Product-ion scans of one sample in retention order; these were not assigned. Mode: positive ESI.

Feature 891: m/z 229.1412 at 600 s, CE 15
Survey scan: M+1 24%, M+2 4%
100.047 75
102.082 41
104.138 98
106.065 45
114.968 43
127.835 43
131.061 39
133.072 50
143.071 43
158.969 46
159.102 46
174.973 50
183.237 57
186.100 43
188.813 59
189.113 43
209.999 66
225.827 100

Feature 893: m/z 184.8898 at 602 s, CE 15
115.123 71
124.099 74
132.058 77
132.080 71
146.071 71
148.085 100
166.086 54
170.084 45
171.101 61
173.118 48

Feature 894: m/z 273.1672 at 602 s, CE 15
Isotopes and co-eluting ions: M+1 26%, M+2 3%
160.087 17
175.124 17
176.092 16
176.120 17
176.143 31
179.056 28
180.084 23
182.116 30
187.937 20
201.044 20
202.140 19
220.204 16
230.187 20
231.077 28
234.084 29
259.169 16
273.167 100

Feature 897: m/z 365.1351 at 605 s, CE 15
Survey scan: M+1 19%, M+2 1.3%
109.867 54
121.103 68
165.140 62
182.042 47
192.864 47
194.180 51
207.028 81
245.958 65
249.022 82
252.842 49
254.029 59
271.983 50
274.296 60
275.718 100
295.239 57
296.231 53
336.369 82
339.902 53

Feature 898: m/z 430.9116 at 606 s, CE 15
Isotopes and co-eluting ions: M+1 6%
123.117 29
158.962 26
184.889 37
240.916 34
267.254 38
282.063 71
283.260 35
297.941 28
330.202 28
370.371 32
386.716 34
391.350 26
394.026 39
394.364 29
408.223 100
419.926 29
422.007 26
423.971 32

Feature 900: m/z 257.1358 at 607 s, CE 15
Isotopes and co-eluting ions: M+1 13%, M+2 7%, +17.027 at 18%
121.158 53
122.084 72
132.053 56
135.087 33
173.080 51
177.116 42
183.092 44
198.092 44
202.110 33
203.095 81
218.191 72
229.147 100
238.130 60
242.133 58

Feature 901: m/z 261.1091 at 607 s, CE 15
154.064 100
187.108 74
236.090 66

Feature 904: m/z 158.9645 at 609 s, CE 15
121.077 66
122.096 63
142.065 78
145.077 69
146.073 56
147.077 100
148.095 74

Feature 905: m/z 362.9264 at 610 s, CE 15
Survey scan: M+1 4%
178.815 94
186.864 50
186.892 56
243.120 59
251.126 56
285.253 62
291.940 74
331.256 56
344.178 53
350.244 100

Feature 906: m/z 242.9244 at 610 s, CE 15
124.085 100
131.046 29
134.921 42
143.073 50
162.106 83
183.091 29
185.107 40
200.117 35
201.103 48

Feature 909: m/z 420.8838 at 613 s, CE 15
158.027 65
158.963 100
184.886 92
196.019 90
211.090 40
217.076 56
258.079 40
271.078 46
321.139 54
341.264 85
341.282 40
365.103 94

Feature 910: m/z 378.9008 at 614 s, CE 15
106.951 27
119.086 48
148.962 25
184.885 45
184.889 100
185.887 47
226.117 40
242.846 27
311.130 33
313.173 38

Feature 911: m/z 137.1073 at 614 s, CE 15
111.005 55
137.106 100

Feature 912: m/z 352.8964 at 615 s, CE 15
142.942 33
167.153 33
185.994 40
201.072 53
219.098 25
272.105 26
311.122 33
323.251 100
338.206 42
338.302 28

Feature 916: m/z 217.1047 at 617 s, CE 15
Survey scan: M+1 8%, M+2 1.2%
107.086 65
108.077 62
117.052 50
117.068 56
145.076 76
148.085 100
181.109 76
188.051 62
201.117 50

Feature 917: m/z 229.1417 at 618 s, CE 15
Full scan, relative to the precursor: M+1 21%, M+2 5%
105.068 86
122.072 70
130.065 62
144.079 57
145.088 59
146.104 54
147.056 59
163.033 54
164.118 59
172.086 100
174.128 70
176.849 92
184.202 81
188.054 51
213.044 59
213.117 57
216.146 76
229.139 89

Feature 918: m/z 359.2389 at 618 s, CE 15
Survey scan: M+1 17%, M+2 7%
132.983 4
187.999 11
194.077 5
224.028 6
244.977 7
252.298 4
273.238 5
279.124 6
313.198 5
337.153 6
359.241 100

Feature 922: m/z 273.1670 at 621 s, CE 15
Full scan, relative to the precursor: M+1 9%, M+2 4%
105.073 14
107.071 12
115.095 10
125.116 8
134.100 7
155.084 7
174.132 5
180.013 15
186.105 10
186.955 10
189.903 6
204.133 15
206.046 8
230.162 6
231.126 10
231.148 6
259.121 18
273.169 100

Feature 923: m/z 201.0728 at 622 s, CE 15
108.055 100
123.092 50
133.077 53
133.170 53
159.100 90
160.096 63
171.078 63
172.085 53
173.080 80

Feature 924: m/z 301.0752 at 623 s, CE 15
120.081 61
164.095 61
164.932 39
201.113 30
216.135 76
226.109 33
245.105 100
255.157 39
258.113 48
263.139 41
274.213 33

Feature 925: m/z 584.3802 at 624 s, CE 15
177.052 100
184.895 67
217.081 62
227.030 85
253.877 38
256.969 41
316.965 38
549.427 46

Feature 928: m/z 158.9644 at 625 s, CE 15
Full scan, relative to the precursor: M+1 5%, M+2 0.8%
117.073 100
123.077 63
143.074 59
147.093 59
149.948 76

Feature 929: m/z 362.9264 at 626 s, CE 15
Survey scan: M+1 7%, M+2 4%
157.102 30
161.017 100
167.046 40
277.110 58
290.765 79
295.091 42
325.133 37
342.198 33
355.140 38

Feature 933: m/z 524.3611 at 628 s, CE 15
111.010 24
124.019 22
176.196 17
184.888 32
185.890 21
195.991 21
240.770 17
301.298 31
373.866 24
388.365 22
425.725 20
466.119 21
467.769 21
475.147 34
478.149 27
515.308 38
515.367 19
524.363 100

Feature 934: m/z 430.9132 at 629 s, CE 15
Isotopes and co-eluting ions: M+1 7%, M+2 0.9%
145.868 60
158.964 81
183.079 43
184.890 100
191.199 45
228.893 83
238.250 66
265.963 43
266.285 43
269.027 83
275.174 51
281.816 49
305.985 64
318.146 64
331.133 72
359.235 60
385.199 43
427.908 49

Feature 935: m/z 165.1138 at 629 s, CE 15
148.091 100
151.025 47

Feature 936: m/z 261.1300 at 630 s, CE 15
107.047 32
120.083 100
130.064 34
136.952 70
228.172 47
229.086 49
261.129 57

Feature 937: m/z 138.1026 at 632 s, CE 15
123.069 100
138.103 74

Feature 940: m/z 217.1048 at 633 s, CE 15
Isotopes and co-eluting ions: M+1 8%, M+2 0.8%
115.055 25
123.037 56
128.062 33
131.047 59
142.053 72
142.064 25
143.932 30
169.989 36
174.131 39
187.129 100
217.105 44

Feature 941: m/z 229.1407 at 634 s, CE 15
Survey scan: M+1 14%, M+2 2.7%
144.080 54
148.085 29
149.066 41
172.086 85
174.130 32
175.135 47
205.106 61
210.089 27
215.092 27
222.796 25
229.140 100

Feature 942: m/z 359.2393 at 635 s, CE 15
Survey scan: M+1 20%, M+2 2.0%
158.965 6
185.116 10
215.089 8
269.305 6
272.167 6
282.870 5
301.145 7
344.254 10
359.240 100

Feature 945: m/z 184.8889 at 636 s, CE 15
101.967 100
108.844 69
123.117 58
128.910 81
130.065 97
131.138 53
133.104 89
140.903 53
147.090 53
154.938 47
156.058 94
157.149 50
169.804 67
170.877 64
171.841 53
179.123 86
179.848 61
183.199 61

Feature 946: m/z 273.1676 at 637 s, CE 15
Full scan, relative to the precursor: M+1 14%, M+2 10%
120.079 11
149.109 16
155.069 10
156.908 15
177.150 10
180.080 10
188.108 18
203.802 17
208.156 35
227.084 16
236.117 11
241.127 12
254.783 12
256.179 17
258.321 19
259.115 15
273.170 100

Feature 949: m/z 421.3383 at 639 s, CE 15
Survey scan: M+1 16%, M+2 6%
135.007 96
147.988 47
216.924 75
228.289 44
253.159 94
284.189 44
289.780 44
325.954 97
411.387 50
421.336 100

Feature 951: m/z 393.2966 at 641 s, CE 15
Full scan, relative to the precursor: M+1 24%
107.064 7
108.080 4
177.113 18
223.098 5
246.093 11
381.976 7
393.297 100

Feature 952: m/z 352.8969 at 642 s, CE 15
107.070 76
113.117 58
158.965 49
185.095 85
230.138 38
248.141 67
306.114 100

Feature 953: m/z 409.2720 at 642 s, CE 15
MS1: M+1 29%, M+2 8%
140.068 100
189.016 40
226.945 31
267.052 42
267.118 58
272.147 42
272.969 48
273.024 46
311.295 58
366.149 29

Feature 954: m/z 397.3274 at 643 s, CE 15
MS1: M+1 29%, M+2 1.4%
130.048 33
204.058 100
216.841 41
281.047 33
357.141 78
357.152 41
381.346 37
397.327 33

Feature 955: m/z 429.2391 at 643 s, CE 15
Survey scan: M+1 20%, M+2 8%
158.966 47
208.254 100
260.233 67
283.261 50
317.205 67
331.208 63
349.118 53
371.215 100
373.232 83

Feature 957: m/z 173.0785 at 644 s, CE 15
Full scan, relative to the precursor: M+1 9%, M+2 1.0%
103.017 26
106.000 100
117.057 33
117.874 26
125.939 28
129.072 51
130.062 40
131.067 37
133.088 28
134.964 46
135.833 28
136.954 28
137.856 49
145.183 53
146.174 30
149.095 37
149.106 40
158.091 93

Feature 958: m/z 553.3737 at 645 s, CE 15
183.964 8
222.907 8
255.232 7
261.817 8
282.032 7
293.102 15
296.326 16
335.191 7
365.997 13
367.296 7
384.879 7
392.652 7
394.147 15
469.925 7
478.377 7
492.408 9
546.679 10
553.379 100

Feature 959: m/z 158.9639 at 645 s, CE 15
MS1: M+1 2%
118.063 54
120.085 69
121.077 50
143.074 100
145.077 45
147.090 69

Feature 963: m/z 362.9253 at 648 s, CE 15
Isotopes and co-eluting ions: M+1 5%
100.983 57
103.910 54
116.963 74
117.160 70
145.963 59
159.077 93
161.027 61
165.065 50
223.077 63
251.128 74
262.759 54
299.176 59
309.995 70
314.350 80
322.194 100
349.312 57
357.740 69
359.777 59

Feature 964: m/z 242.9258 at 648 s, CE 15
101.125 62
107.061 83
121.089 88
136.063 100
147.117 88
171.089 58
174.130 96
175.125 62
177.125 62
213.269 75
238.105 96

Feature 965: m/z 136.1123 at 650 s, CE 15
108.080 100

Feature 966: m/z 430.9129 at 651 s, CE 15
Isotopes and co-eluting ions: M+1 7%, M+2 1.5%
132.983 29
158.962 60
158.967 69
190.043 49
190.080 80
208.113 25
213.046 36
226.951 45
237.146 53
242.113 45
266.019 47
311.294 75
364.979 25
393.299 100

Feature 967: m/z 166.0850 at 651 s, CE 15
108.045 73
120.081 100
126.045 58
132.946 78
135.091 67
150.028 76
155.074 58

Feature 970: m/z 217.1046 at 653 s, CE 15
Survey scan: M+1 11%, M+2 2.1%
122.095 51
133.087 49
135.089 40
145.073 42
145.090 40
150.034 33
157.925 36
159.066 42
159.092 49
160.089 44
173.104 78
187.102 36
197.987 33
203.157 100

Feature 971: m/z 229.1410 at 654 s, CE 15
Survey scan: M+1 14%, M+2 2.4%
107.061 21
118.065 16
121.072 18
128.062 22
149.088 21
150.078 15
154.080 21
160.097 14
166.896 19
173.107 16
174.101 15
174.125 16
174.129 29
202.078 14
214.088 15
229.138 100

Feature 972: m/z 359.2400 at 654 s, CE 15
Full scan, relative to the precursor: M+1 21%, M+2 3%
166.083 6
173.104 3
224.029 3
230.114 4
273.191 7
305.324 4
320.223 3
324.363 3
359.239 100
359.245 42

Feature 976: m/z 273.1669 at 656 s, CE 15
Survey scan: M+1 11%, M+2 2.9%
117.091 44
120.082 66
126.078 27
132.073 28
150.111 45
151.087 41
158.099 45
158.932 45
174.819 33
176.109 75
189.062 39
190.126 27
216.098 25
219.753 36
233.141 33
244.002 36
247.084 52
273.170 100

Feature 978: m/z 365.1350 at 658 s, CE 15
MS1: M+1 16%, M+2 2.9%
164.920 60
197.087 58
200.140 100
237.125 70
240.025 58
243.137 50
250.073 35
308.983 50
309.232 83
365.138 60

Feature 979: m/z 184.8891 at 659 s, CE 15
126.094 78
142.079 100
148.125 83
154.063 72

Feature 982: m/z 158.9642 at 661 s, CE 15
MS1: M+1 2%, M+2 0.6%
117.120 57
132.070 72
133.077 100
138.989 43
143.073 72
146.070 52
147.091 66
149.977 89

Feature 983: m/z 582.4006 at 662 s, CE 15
184.889 4
230.036 4
243.032 6
252.883 7
262.842 5
276.746 4
302.904 6
313.938 6
315.222 4
337.795 9
389.911 4
489.524 4
494.413 4
518.346 7
526.448 5
571.634 4
575.466 5
582.398 100

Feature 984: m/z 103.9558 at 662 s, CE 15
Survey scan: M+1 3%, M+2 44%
103.054 100

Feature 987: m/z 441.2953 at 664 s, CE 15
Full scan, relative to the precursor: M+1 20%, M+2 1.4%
135.005 28
180.980 30
203.999 39
222.894 30
297.072 37
325.225 26
327.805 42
342.356 29
348.124 43
352.731 26
358.312 31
360.660 32
408.420 31
414.987 55
419.002 38
427.160 28
431.283 34
441.296 100

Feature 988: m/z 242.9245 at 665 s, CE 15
117.070 49
124.090 45
134.074 43
156.078 31
160.007 41
170.975 45
174.113 31
176.120 41
186.129 100
192.056 75
193.247 39
200.145 71
202.131 31
210.049 51
226.094 45
226.254 43
227.067 43
228.135 41

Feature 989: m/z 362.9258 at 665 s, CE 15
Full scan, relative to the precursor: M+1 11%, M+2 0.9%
105.034 100
146.079 29
158.031 52
232.047 35
243.098 62
265.040 44
312.271 44
346.348 44
346.361 71

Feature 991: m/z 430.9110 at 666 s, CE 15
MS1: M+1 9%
126.969 31
158.964 69
160.034 18
173.097 23
184.892 100
226.950 18
228.952 25
312.295 43
321.146 20
417.696 19
427.411 23

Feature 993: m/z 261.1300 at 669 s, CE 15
107.059 74
128.951 39
141.081 55
144.083 47
176.110 100
186.099 52
189.118 45
203.127 55
204.114 42
261.130 37

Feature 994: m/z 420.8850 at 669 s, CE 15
146.983 57
158.966 50
171.141 68
238.101 57
251.022 54
259.872 64
292.145 71
295.151 68
322.147 100
341.686 54
352.161 54

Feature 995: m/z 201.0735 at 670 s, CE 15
118.068 100
145.077 78
160.080 93
160.088 85
161.091 70
172.101 67
201.077 63

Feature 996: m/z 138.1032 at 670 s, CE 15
125.530 76
138.101 100

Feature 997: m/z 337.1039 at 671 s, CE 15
127.037 73
141.069 73
145.075 56
163.148 73
223.005 100
226.130 67
237.112 50
293.113 90

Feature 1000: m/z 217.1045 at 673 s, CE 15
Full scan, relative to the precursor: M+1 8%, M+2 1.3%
115.050 31
131.058 19
134.093 19
155.880 30
159.105 24
162.114 46
174.103 48
174.127 30
176.876 20
187.998 22
202.102 38
217.105 100

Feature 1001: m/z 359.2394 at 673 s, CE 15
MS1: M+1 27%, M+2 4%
132.081 5
163.074 4
173.952 4
175.035 5
189.031 5
217.081 5
247.058 6
274.133 4
275.231 9
313.190 5
313.202 4
315.159 4
320.239 8
321.339 5
347.859 6
359.239 100

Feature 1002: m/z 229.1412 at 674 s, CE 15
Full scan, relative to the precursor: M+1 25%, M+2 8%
108.061 32
114.049 32
120.053 27
132.080 35
145.076 21
148.086 44
149.106 36
152.063 30
155.050 24
161.110 36
163.110 21
170.073 23
172.090 100
173.088 23
174.130 30
204.154 32
213.111 77
229.142 97

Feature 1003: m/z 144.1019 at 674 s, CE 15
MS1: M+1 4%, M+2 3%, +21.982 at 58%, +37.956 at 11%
115.054 76
118.066 100
144.105 92

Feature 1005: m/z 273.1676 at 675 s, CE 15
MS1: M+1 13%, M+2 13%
108.853 27
119.013 27
133.016 31
136.112 43
146.936 20
148.183 20
163.069 23
165.791 23
166.865 20
203.952 30
204.210 22
218.136 100
225.969 22
231.091 22
234.237 20
240.053 31
259.070 23
273.169 77

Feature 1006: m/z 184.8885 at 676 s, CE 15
106.066 62
130.066 64
133.079 77
144.056 51
148.091 100
156.083 46
161.206 38
170.080 54
171.079 49
174.090 51

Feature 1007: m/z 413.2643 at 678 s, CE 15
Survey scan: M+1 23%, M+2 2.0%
112.094 100
160.065 95
190.017 60
259.128 63
262.002 51
295.267 40
372.085 35
413.264 98

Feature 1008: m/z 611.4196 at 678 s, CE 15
140.959 7
189.122 11
266.995 10
268.992 11
269.845 10
272.873 10
281.050 15
281.057 11
314.939 10
341.013 14
350.805 18
356.070 17
357.071 20
375.055 8
476.834 10
566.598 14
611.411 45
611.422 100

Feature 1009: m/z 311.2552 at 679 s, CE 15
102.117 49
107.084 69
121.100 54
147.106 54
181.103 80
204.140 46
210.081 63
211.099 100
273.078 43
311.257 74

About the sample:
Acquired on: Waters SYNAPT G2-S
